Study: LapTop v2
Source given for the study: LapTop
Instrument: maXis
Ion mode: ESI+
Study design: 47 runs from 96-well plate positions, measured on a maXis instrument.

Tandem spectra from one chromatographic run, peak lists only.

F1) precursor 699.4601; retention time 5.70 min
511.3395, 100
681.4327, 59
697.4276, 47
682.4336, 35
513.3493, 32
696.4098, 28
121.1027, 27
95.0834, 23
663.4160, 22
181.0855, 22
454.2693, 20
62.9798, 20
227.1341, 20
509.3225, 20
109.1010, 20
501.3312, 19
417.2763, 18
258.0958, 18
696.3682, 18
199.0826, 17
471.2151, 17
149.1381, 17

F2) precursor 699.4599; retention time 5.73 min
365.1339, 100
361.1954, 97
697.4257, 76
511.3426, 63
697.3573, 62
171.1020, 56
105.0304, 51
685.3851, 47
441.3295, 47
109.1010, 45
695.4302, 44
209.1170, 44
696.4323, 43
123.1194, 42
125.0956, 41
207.1224, 41
325.1636, 41
227.1238, 39
663.4296, 39
228.1299, 39
683.4351, 37
163.0766, 36

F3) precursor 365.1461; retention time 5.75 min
167.0620, 100
204.1225, 99
105.0359, 93
161.1293, 93
138.1273, 88
239.0678, 85
207.1138, 84
267.0406, 84
107.0914, 78
140.8376, 78
156.9912, 76
159.0786, 75
153.1184, 73
177.0249, 73
177.1308, 72
98.8537, 70
325.1456, 70
98.9624, 69
157.0634, 69
77.9650, 67
159.1162, 66
319.2346, 66

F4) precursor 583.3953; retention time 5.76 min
581.3636, 100
509.2837, 16
161.0990, 16
270.0714, 15
421.2598, 14
519.2968, 14
285.1087, 14
567.4037, 14
472.2797, 14
564.3289, 14
283.1963, 13
580.3802, 13
189.1151, 13
277.7164, 13
380.1834, 13
400.2394, 13
221.1142, 13
185.0813, 13
190.1236, 13
260.1605, 13
53.9600, 12
105.0882, 12

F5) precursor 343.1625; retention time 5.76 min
105.0337, 100
163.0757, 56
106.0357, 15
164.0796, 8
93.9243, 5
133.1091, 5
104.9018, 5
118.9345, 4
123.0135, 4
293.2176, 4
47.0476, 4
147.1176, 4
93.0705, 4
119.0950, 4
153.0151, 4
165.0861, 4

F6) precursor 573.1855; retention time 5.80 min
233.0784, 100
291.1928, 57
293.2065, 54
261.1067, 50
149.0585, 47
515.3533, 46
96.0563, 42
114.1368, 42
227.1289, 41
147.1144, 40
301.2055, 39
170.1218, 37
516.3755, 37
173.1386, 36
158.0720, 36
440.2276, 36
146.1064, 34
565.3028, 34
381.0897, 33
571.3461, 33
319.1921, 33
505.3334, 33

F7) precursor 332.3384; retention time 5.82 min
240.2672, 100
241.2750, 34
91.0538, 28
249.1117, 12
136.9635, 12
87.8899, 11
149.1312, 11
91.0366, 10
119.0851, 10
135.0433, 10
236.0028, 10
223.0908, 9
226.2563, 9
57.9884, 9
217.0668, 9
330.3151, 9
176.1132, 9
209.7608, 9
221.9339, 9
216.0981, 8
271.1639, 8
287.8889, 8

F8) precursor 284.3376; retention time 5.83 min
187.9463, 100
116.0653, 98
157.1007, 96
251.1308, 92
253.9687, 92
282.2182, 85
68.9726, 83
109.1010, 81
213.1528, 81
169.1214, 77
171.0827, 75
177.1280, 75
135.1149, 72
280.9568, 72
282.1781, 68
197.1093, 66
278.9870, 66
139.0051, 62
218.1023, 62
105.0800, 55
159.1187, 55
252.1718, 55

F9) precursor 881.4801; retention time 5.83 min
879.5045, 100
199.1113, 63
189.0904, 56
536.2955, 54
719.4008, 54
137.0939, 53
878.6028, 53
184.0744, 51
611.3577, 49
863.5060, 49
587.3082, 47
507.3107, 46
365.1337, 46
878.4530, 46
183.1088, 44
837.4731, 44
191.0726, 44
464.3031, 44
650.3471, 44
156.0862, 43
167.1099, 43
155.1106, 42

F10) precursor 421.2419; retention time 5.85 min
321.1443, 100
221.0544, 30
146.9805, 26
151.0436, 19
151.1096, 16
149.0268, 16
419.2714, 16
322.1517, 16
151.0803, 15
149.0947, 15
145.0672, 15
180.1046, 13
308.2102, 13
120.0517, 13
236.0700, 13
263.1616, 13
306.1956, 13
407.1394, 13
350.3061, 12
321.1916, 12
118.0620, 12
174.1395, 12

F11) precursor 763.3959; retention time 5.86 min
421.2331, 100
422.2361, 19
321.1439, 18
146.9821, 9
221.0554, 8
365.1359, 7
423.2409, 4

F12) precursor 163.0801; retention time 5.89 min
105.0333, 100
109.0470, 10
146.0870, 9
77.0423, 6
104.9394, 6

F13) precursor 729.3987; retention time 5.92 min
469.3533, 100
157.0839, 37
227.1289, 33
470.3500, 33
391.2484, 24
184.0690, 23
213.1136, 23
313.2679, 23
725.4383, 22
729.4089, 21
129.0723, 19
387.2124, 18
181.0839, 16
365.1387, 16
227.1922, 16
725.3912, 13
397.2202, 13
227.2032, 13
366.1386, 13
539.3447, 13
399.1169, 12
429.2728, 12

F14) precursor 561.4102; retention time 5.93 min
559.3289, 100
233.0791, 97
171.1035, 90
215.1403, 89
447.2991, 87
558.3686, 79
503.3016, 66
559.3624, 63
321.1952, 61
399.1261, 60
265.0716, 56
331.2265, 56
105.0353, 54
147.0795, 54
419.2864, 54
445.1938, 54
134.1067, 53
130.0751, 50
401.2185, 50
82.0523, 49
276.2270, 49
282.2349, 49

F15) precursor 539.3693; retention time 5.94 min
537.3387, 100
259.1350, 39
351.2525, 30
325.2172, 29
366.1395, 28
245.1415, 28
264.2079, 27
233.1247, 26
157.1057, 26
227.1293, 25
341.6582, 25
243.7859, 24
395.2145, 24
142.1172, 24
249.1399, 24
261.1460, 23
264.9389, 22
70.0570, 22
149.0098, 22
223.8965, 22
248.9234, 22
149.0996, 22

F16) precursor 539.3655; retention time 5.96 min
537.3209, 100
536.3229, 57
351.2388, 48
165.0528, 35
536.3908, 34
139.0792, 32
267.1226, 32
171.0995, 31
82.8721, 30
220.0095, 30
248.8042, 30
156.0929, 29
267.1522, 29
279.1996, 29
111.0790, 28
263.0777, 28
125.0910, 28
198.8440, 28
491.2894, 28
395.2224, 27
63.0603, 27
97.0626, 27

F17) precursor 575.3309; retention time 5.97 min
573.3046, 100
573.3381, 98
393.2273, 91
123.0818, 80
391.2053, 80
207.0994, 73
245.1332, 71
135.1311, 69
209.0826, 67
125.0937, 66
163.1130, 65
389.2192, 64
573.3938, 63
227.1348, 58
213.1150, 56
147.1175, 55
555.3745, 55
171.0977, 54
331.1885, 52
181.0908, 52
149.0899, 50
282.8934, 48

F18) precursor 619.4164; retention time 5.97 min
321.2406, 100
184.0707, 52
617.3631, 41
161.0958, 39
297.2390, 35
616.3591, 32
617.4122, 30
283.2380, 28
305.2211, 28
305.1700, 28
307.2245, 28
119.0851, 25
419.2213, 25
361.2208, 24
333.1819, 24
335.2309, 24
335.1184, 23
322.0511, 22
121.0736, 22
159.1136, 22
317.1786, 22
190.0925, 21

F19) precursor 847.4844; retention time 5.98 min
685.4113, 100
592.2267, 81
808.0080, 71
845.4946, 68
429.1747, 67
659.3513, 63
227.1260, 47
499.3258, 46
184.0689, 46
279.2328, 45
283.1778, 45
497.3010, 43
845.4561, 43
844.4384, 42
843.5266, 41
675.9778, 41
591.2229, 40
313.2861, 39
295.1958, 39
498.3167, 39
563.3444, 38
389.2596, 36

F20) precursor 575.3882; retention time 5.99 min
573.3947, 100
331.1862, 54
573.3438, 38
305.2050, 36
107.0872, 35
289.1589, 33
123.0796, 33
331.2322, 28
189.1051, 28
209.0755, 26
173.0704, 24
363.1774, 24
319.1811, 24
167.0722, 23
199.1133, 23
227.1301, 23
283.2715, 23
310.1298, 22
321.1638, 22
73.8897, 22
510.8463, 22
303.1915, 21

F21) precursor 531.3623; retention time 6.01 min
529.3676, 100
343.2469, 86
147.1175, 71
425.3032, 70
133.1023, 69
387.2359, 67
529.2936, 64
189.1604, 62
171.1025, 61
371.2494, 56
164.1191, 50
249.1431, 48
515.3464, 48
345.1554, 43
224.1346, 42
311.2585, 41
134.1044, 40
249.1776, 40
227.1258, 39
414.2119, 39
189.1205, 38
293.1630, 38

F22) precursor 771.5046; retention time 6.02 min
487.2289, 100
107.0831, 96
397.2025, 94
215.0966, 84
769.4919, 82
227.1273, 81
769.4504, 76
135.0779, 75
243.1244, 75
199.1470, 64
285.1636, 64
755.4467, 64
381.1998, 63
439.2263, 62
163.1177, 61
111.1230, 60
345.1960, 60
142.9362, 59
768.4913, 59
155.0710, 58
232.0926, 58
261.1351, 58

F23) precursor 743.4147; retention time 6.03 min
483.3663, 100
484.3722, 31
171.1012, 18
383.2041, 13
125.0959, 11
313.2760, 10
239.2372, 10
227.1251, 8
97.1012, 8
384.2084, 6
314.2731, 6
315.1406, 5
123.1179, 4
107.0847, 4
485.3710, 4

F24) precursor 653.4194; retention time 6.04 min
184.0733, 100
651.4091, 66
383.2041, 31
651.9096, 23
384.2046, 17
125.0049, 16
650.4448, 14
109.0761, 13
465.2925, 12
311.1500, 12
139.0749, 12
637.4046, 12
154.9299, 11
135.0387, 11
269.1572, 11
169.1003, 10
367.1831, 9
105.0693, 9
333.1761, 9
574.2742, 9
184.8649, 9
217.1349, 9

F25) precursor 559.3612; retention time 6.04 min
227.1274, 100
171.1006, 64
161.1354, 54
371.2443, 52
397.2203, 47
187.1495, 43
125.0933, 41
97.1026, 39
133.1011, 35
283.2215, 34
415.2319, 29
559.3639, 29
151.1066, 28
149.0988, 27
283.1548, 26
228.1276, 25
121.0672, 24
201.1618, 24
175.1503, 23
217.1607, 23
372.2401, 23
557.3207, 22

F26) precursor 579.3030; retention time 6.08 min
301.1395, 100
577.3955, 26
302.1445, 26
577.3199, 20
577.3551, 17
577.2840, 15
209.0774, 14
305.2072, 14
576.4088, 13
576.2830, 12
363.2154, 11
242.2080, 10
319.2154, 10
91.0556, 10
251.1087, 9
542.3810, 9
178.0264, 9
99.0415, 9
147.1199, 9
107.0872, 9
195.0681, 9
560.3157, 9

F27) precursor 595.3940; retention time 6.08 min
319.2201, 100
509.2723, 43
593.3762, 36
320.2256, 36
301.1438, 31
243.1189, 30
155.0638, 25
347.1691, 24
215.0950, 23
139.1130, 21
323.1906, 21
107.0862, 21
510.2708, 21
227.1320, 20
111.0436, 20
331.1689, 19
563.3585, 19
215.1774, 18
200.1175, 17
350.2206, 17
305.2071, 15
593.4302, 15

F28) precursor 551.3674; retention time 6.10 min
127.0340, 100
465.2424, 83
271.1519, 53
193.1224, 52
156.0789, 47
548.3672, 45
549.3282, 45
533.3324, 44
466.2379, 44
267.1545, 41
268.1598, 41
307.1953, 41
111.0431, 40
199.0937, 39
259.1128, 38
548.6238, 34
171.1322, 33
209.1623, 31
215.0922, 31
250.1550, 31
200.0965, 31
264.1693, 30

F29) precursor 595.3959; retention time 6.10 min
319.2226, 100
593.3425, 71
333.1840, 63
517.3646, 61
509.2754, 55
593.3943, 51
171.0627, 44
267.1250, 42
411.2348, 40
563.3660, 39
347.1684, 37
261.1451, 35
518.3758, 33
320.2186, 32
564.3575, 31
265.1537, 30
127.9160, 29
453.2867, 28
76.1097, 27
262.1080, 27
125.0333, 27
164.1880, 27

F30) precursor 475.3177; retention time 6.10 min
473.3404, 100
335.1725, 69
473.2999, 64
199.1440, 58
159.1150, 57
162.9621, 53
167.0698, 48
197.1039, 44
361.3307, 44
67.0262, 43
207.2026, 42
325.2390, 42
153.1258, 41
155.1082, 41
297.2565, 41
156.0408, 40
327.1928, 40
367.8846, 40
121.1416, 37
228.0698, 37
279.1234, 37
270.2382, 36

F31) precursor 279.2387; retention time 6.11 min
149.0232, 100
121.0271, 35
127.1681, 18
134.8355, 17
107.0544, 16
246.2327, 16
110.9094, 14
119.0842, 14
135.0804, 14
209.0588, 13
183.1361, 13
191.0343, 12
251.1783, 12
202.0171, 11
145.0650, 11
164.9942, 11
216.1743, 11
226.0442, 11
222.1504, 10
261.1302, 10
165.0504, 9
97.9660, 9

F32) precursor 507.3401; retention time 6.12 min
421.2203, 100
112.0474, 93
155.0659, 88
505.3152, 74
142.0613, 72
243.1198, 69
475.3057, 66
259.1161, 66
200.1015, 55
422.2259, 53
267.1481, 49
213.1298, 47
319.2206, 45
294.1549, 44
318.0634, 44
420.2353, 43
458.2625, 42
178.0903, 41
268.1013, 41
153.0275, 39
199.0951, 39
314.3786, 39

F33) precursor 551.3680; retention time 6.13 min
549.3479, 100
233.1177, 26
339.2509, 24
519.8427, 24
549.3128, 22
215.0918, 19
265.1367, 18
425.2140, 17
211.1012, 16
201.1588, 15
548.3632, 15
193.1271, 15
199.0919, 15
316.8162, 15
332.1504, 15
148.0405, 15
163.0815, 15
453.3673, 15
519.3229, 15
278.9043, 14
119.0929, 14
156.0956, 14

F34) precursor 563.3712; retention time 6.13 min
561.3403, 100
561.3955, 68
547.3577, 42
245.1389, 33
323.2520, 33
560.3192, 33
223.1356, 29
191.1168, 29
127.0762, 27
346.1984, 27
289.1830, 24
268.1640, 23
402.2274, 21
363.2479, 20
455.2704, 20
546.3546, 20
211.0927, 20
159.1198, 20
447.3367, 18
159.1439, 18
285.0988, 17
361.2817, 17

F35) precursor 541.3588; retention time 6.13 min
539.3554, 100
261.1046, 19
538.3840, 18
538.3464, 17
166.0842, 11
539.2735, 11
183.1206, 10
497.3611, 8
273.2278, 7
166.0099, 7
227.1053, 7
407.2643, 7
253.1425, 7
267.1708, 7
414.2650, 7
319.2206, 7
399.2695, 7
537.3361, 7
250.1582, 7
467.3044, 7
513.9800, 7
283.1614, 7

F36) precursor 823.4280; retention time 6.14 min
184.0708, 100
751.3484, 86
623.3100, 82
624.3104, 50
821.4716, 44
181.1241, 40
751.5320, 39
355.1430, 39
233.1006, 36
752.3561, 36
423.1936, 35
187.1104, 34
425.1996, 34
821.5820, 33
463.3037, 32
625.3003, 32
136.9310, 31
369.2093, 31
424.2652, 30
806.4617, 30
223.1456, 29
528.4302, 29

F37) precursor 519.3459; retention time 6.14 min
227.1257, 100
245.1377, 90
517.3793, 71
125.0972, 54
517.3113, 46
184.0726, 45
311.2557, 44
481.3577, 44
228.1325, 43
223.1355, 39
109.0969, 39
135.0827, 33
319.2272, 32
516.3260, 32
171.1005, 29
155.1033, 28
482.3593, 28
499.3644, 26
177.1092, 25
391.2123, 24
117.0767, 21
170.0603, 21

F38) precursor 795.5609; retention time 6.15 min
793.5247, 100
184.0713, 60
793.4835, 51
215.1463, 44
171.1032, 36
449.2764, 35
675.4614, 35
375.2537, 34
233.0824, 33
407.2455, 32
493.2737, 32
125.1004, 31
215.1070, 31
233.1226, 31
133.1017, 30
676.4790, 30
486.2762, 30
165.1117, 29
237.1653, 29
423.3523, 29
109.0680, 29
397.2256, 29

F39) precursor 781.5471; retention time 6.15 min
779.4380, 100
184.0749, 70
105.0712, 57
652.3417, 51
107.0893, 48
319.2197, 47
289.1798, 45
215.1463, 40
309.2342, 39
205.0869, 37
136.0482, 36
290.2559, 36
779.5306, 36
663.3182, 36
211.0968, 35
516.3676, 35
626.3026, 35
393.3195, 35
444.3679, 35
686.4253, 35
392.2672, 34
438.2229, 34

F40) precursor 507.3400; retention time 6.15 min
410.4246, 100
381.1960, 97
421.2104, 84
475.3063, 77
109.1156, 76
149.0997, 73
151.0780, 72
164.0861, 72
207.1797, 71
505.3012, 71
127.0403, 68
243.0322, 68
144.0966, 67
195.0281, 67
108.0732, 66
120.0758, 66
241.1386, 66
257.1563, 66
99.0456, 65
153.0963, 65
84.0039, 63
149.1240, 63

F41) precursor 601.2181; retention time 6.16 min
233.0779, 100
381.0928, 95
479.1685, 65
382.1007, 30
149.0629, 23
261.1130, 22
421.1208, 20
234.0819, 20
317.1795, 15
181.1203, 15
480.1693, 14
599.3459, 14
599.3101, 14
227.1234, 13
480.1868, 13
598.3474, 13
598.4169, 13
288.1388, 13
245.0638, 13
93.0744, 12
96.0933, 12
135.0064, 12

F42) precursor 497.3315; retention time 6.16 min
495.3312, 100
249.1495, 28
131.0857, 25
253.2214, 23
133.0839, 23
479.3777, 22
177.1106, 21
218.0965, 19
194.1142, 19
483.3380, 19
274.1730, 19
494.3120, 19
90.0942, 18
263.2376, 18
282.0947, 18
231.1384, 18
287.2011, 18
164.1854, 18
339.2455, 18
481.3639, 18
352.2519, 17
171.1041, 17

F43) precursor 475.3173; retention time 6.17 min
473.3422, 100
473.2832, 54
135.1182, 33
165.0683, 27
102.0667, 26
234.1157, 26
429.3289, 25
458.3281, 25
291.3307, 25
439.3383, 25
285.2427, 23
426.3156, 23
403.1490, 22
133.0868, 22
171.0906, 22
317.1807, 22
354.1355, 22
273.1801, 21
321.2524, 21
155.0983, 21
377.2191, 21
56.9227, 21

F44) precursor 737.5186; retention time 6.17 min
735.4198, 100
735.4516, 62
735.4406, 52
159.1187, 44
733.4561, 41
439.2093, 40
437.2207, 39
733.3855, 39
283.1277, 38
125.0985, 37
379.2147, 37
326.1720, 37
189.1252, 36
681.4065, 32
370.2301, 30
697.1053, 30
734.4690, 30
150.1020, 29
244.1556, 28
296.1739, 28
734.4333, 28
184.0735, 27

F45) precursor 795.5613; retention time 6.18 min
793.4895, 100
184.0767, 81
453.2980, 75
209.1181, 71
311.3078, 66
393.2681, 56
145.1033, 53
258.2012, 51
372.2724, 51
639.3741, 51
389.2659, 49
279.1599, 48
241.1200, 47
125.1029, 46
309.1584, 46
231.1342, 45
291.2086, 45
107.0855, 44
189.1028, 44
562.3419, 44
787.8463, 44
555.4452, 42

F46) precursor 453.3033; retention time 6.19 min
451.3138, 100
433.3051, 61
448.9951, 49
450.7863, 49
450.2910, 42
431.2693, 35
109.1010, 33
151.0461, 33
121.1043, 32
285.2632, 32
153.0593, 31
450.7702, 31
167.0980, 30
193.1035, 30
450.7329, 30
319.2359, 29
405.2359, 29
417.2897, 29
125.1289, 29
409.3656, 29
419.7184, 29
107.0831, 28

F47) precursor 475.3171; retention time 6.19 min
473.3429, 100
399.3189, 21
341.2042, 15
333.2077, 14
273.1587, 13
223.1228, 12
472.7682, 12
146.0919, 12
248.2024, 12
189.0959, 12
473.8152, 12
299.2138, 11
175.0829, 11
346.2389, 11
439.3141, 11
137.1312, 11
188.1019, 11
301.6957, 11
473.4113, 11
227.1517, 11
473.2836, 11
161.1344, 10

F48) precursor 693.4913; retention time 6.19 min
184.0731, 100
691.3892, 58
691.4260, 46
549.3598, 26
633.3693, 24
319.2216, 22
509.3153, 22
449.3056, 22
690.4437, 21
463.3164, 20
295.1720, 19
508.3327, 19
118.0729, 19
167.1083, 19
269.1694, 19
691.4805, 19
381.1689, 18
447.1640, 18
147.1135, 18
690.5524, 18
179.0707, 18
213.0658, 18

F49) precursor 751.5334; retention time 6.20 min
749.4457, 100
749.5061, 63
566.3734, 53
109.1040, 45
437.2358, 42
439.2849, 41
604.3518, 41
147.0814, 40
161.0932, 40
165.0922, 38
457.2645, 38
563.3607, 36
595.3367, 35
153.0987, 34
748.4495, 34
211.1057, 32
661.4601, 32
171.1080, 32
138.9935, 31
463.2695, 31
162.1077, 30
245.1914, 30

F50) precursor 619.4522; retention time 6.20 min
319.2204, 100
617.4214, 96
617.3806, 60
320.2274, 58
159.0811, 56
219.1109, 50
147.1110, 49
585.3647, 40
123.1172, 40
227.1247, 36
335.1896, 35
415.2383, 34
431.2446, 34
176.1159, 32
85.9009, 32
275.1276, 32
357.2408, 32
502.3189, 32
615.8900, 31
322.2492, 30
400.2872, 30
449.3365, 30

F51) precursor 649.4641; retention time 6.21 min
647.4124, 100
335.1798, 35
111.0434, 33
215.1404, 27
537.3052, 24
241.1632, 23
565.3593, 23
191.0177, 23
196.1250, 23
216.7945, 22
109.0657, 21
167.2162, 20
211.0242, 20
328.2295, 20
445.3366, 20
491.2704, 20
143.1069, 20
229.2154, 20
503.2982, 20
629.4159, 20
147.0766, 19
315.1953, 19

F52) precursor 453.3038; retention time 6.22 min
451.3090, 100
451.2818, 43
413.2615, 30
450.3361, 29
105.0719, 26
264.1336, 25
242.1988, 25
175.1461, 25
233.1096, 24
435.4089, 24
125.0577, 24
151.1501, 24
286.2347, 24
399.2375, 24
173.1359, 23
174.1395, 23
288.1286, 23
293.1631, 23
339.2990, 23
420.3052, 23
352.8381, 22
389.3108, 22

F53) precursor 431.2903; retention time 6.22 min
429.3163, 100
149.1303, 20
171.1209, 17
393.3534, 16
365.1319, 16
398.9514, 15
161.0637, 14
428.2795, 14
234.2361, 14
259.1287, 14
295.2427, 14
329.1831, 14
123.1238, 13
314.3149, 13
201.1276, 13
221.1407, 12
151.1121, 12
319.2346, 12
351.3567, 12
102.0786, 12
133.0917, 12
205.1950, 12

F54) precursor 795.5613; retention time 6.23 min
184.0733, 100
793.5052, 81
453.2357, 52
119.0827, 51
793.4601, 49
663.4639, 46
135.9183, 41
319.2330, 40
365.2345, 39
519.2925, 37
206.1304, 37
189.0959, 36
515.3826, 36

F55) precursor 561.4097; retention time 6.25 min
547.3475, 100
559.3272, 88
321.2392, 75
319.1938, 62
163.0750, 60
107.0872, 59
558.3947, 59
245.1976, 58
519.3834, 58
249.1400, 57
220.1040, 56
195.1626, 55
295.1788, 55
191.0644, 54
320.7678, 52
335.1889, 52
58.0096, 51
219.2442, 51
261.1075, 51
349.2872, 51
150.0993, 50
537.6952, 50

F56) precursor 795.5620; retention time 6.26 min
793.4961, 100
184.0716, 77
157.1008, 55
793.4453, 52
271.1673, 47
111.0434, 46
448.2160, 43
231.1310, 42
451.2818, 41
163.1119, 37
133.1091, 36
287.1371, 36
750.4271, 34
450.3041, 33
661.9359, 33
125.0936, 32
451.2270, 32
165.0887, 32
242.1277, 32
548.8333, 32
555.3140, 32
710.2510, 32

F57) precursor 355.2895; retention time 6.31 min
173.0914, 100
348.2808, 90
133.9939, 84
321.2630, 82
171.1218, 73
209.0529, 73
245.0544, 71
159.0711, 69
336.2654, 66
85.0221, 60
243.1778, 56
171.0333, 55
184.0870, 55
317.2657, 55
122.8636, 52
182.1709, 52
251.1687, 50
141.9987, 48
181.1203, 45
322.2119, 44
243.0941, 40
329.1957, 32

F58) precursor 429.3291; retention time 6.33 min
159.1161, 100
143.0780, 93
166.0866, 88
324.3309, 86
274.1026, 80
117.0336, 78
114.1515, 77
400.0125, 76
370.8922, 74
123.1171, 73
187.1130, 73
395.1314, 73
276.9579, 72
125.0621, 70
261.1235, 70
309.7552, 70
330.6802, 70
69.9987, 69
145.1008, 68
232.1450, 68
243.1622, 68
98.0702, 66

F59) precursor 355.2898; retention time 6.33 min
225.1241, 100
197.7855, 54
269.1211, 52
119.0853, 51
158.9782, 51
199.1077, 51
267.7234, 51
277.1366, 49
239.0861, 45
163.1143, 44
169.0986, 41
320.2728, 41
128.9842, 40
265.1331, 40
151.0070, 39
308.1299, 37
353.2690, 36
191.1496, 34
266.1671, 33
121.9768, 32
273.2177, 28
239.1384, 25

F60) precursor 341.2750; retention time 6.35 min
105.0345, 100
157.1056, 59
176.7814, 50
270.2737, 48
91.0536, 44
97.0605, 43
180.9703, 43
294.7994, 42
178.0899, 40
107.0439, 39
189.0684, 39
245.1538, 39
263.1808, 39
312.3539, 38
148.9830, 37
151.0093, 37
169.0956, 36
131.0862, 35
106.0525, 33
174.0947, 33
77.8859, 30
171.0305, 29

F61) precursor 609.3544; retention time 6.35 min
607.4158, 100
315.1860, 65
427.3539, 59
607.3736, 59
165.1294, 58
325.1918, 49
607.3237, 48
589.3705, 39
317.2089, 38
246.1168, 36
390.1151, 36
159.1190, 35
318.2082, 35
126.9483, 34
209.0769, 34
283.2847, 34
195.1402, 33
401.1864, 33
119.0825, 32
213.0610, 32
273.1419, 32
305.2094, 31

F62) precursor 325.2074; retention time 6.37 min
269.1361, 100
133.1012, 31
121.1043, 31
223.1146, 30
255.1518, 30
270.1366, 28
170.1087, 27
98.9716, 26
142.0840, 23
149.0778, 23
192.1076, 23
279.8380, 23
247.1539, 23
245.0792, 22
68.8818, 22
216.8501, 21
135.1126, 20
282.7095, 20
312.3506, 19
269.0885, 19
155.9886, 17
186.2164, 17

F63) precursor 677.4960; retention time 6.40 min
325.1989, 100
184.0710, 61
376.2518, 49
675.4206, 38
119.0868, 38
107.0843, 29
619.4334, 27
289.1895, 26
327.1998, 25
353.2715, 24
673.4371, 24
223.1859, 22
337.1813, 22
448.2981, 21
367.3620, 20
139.0778, 20
292.2036, 20
144.9978, 19
171.1004, 19
470.3153, 19
488.3435, 19
147.1140, 18
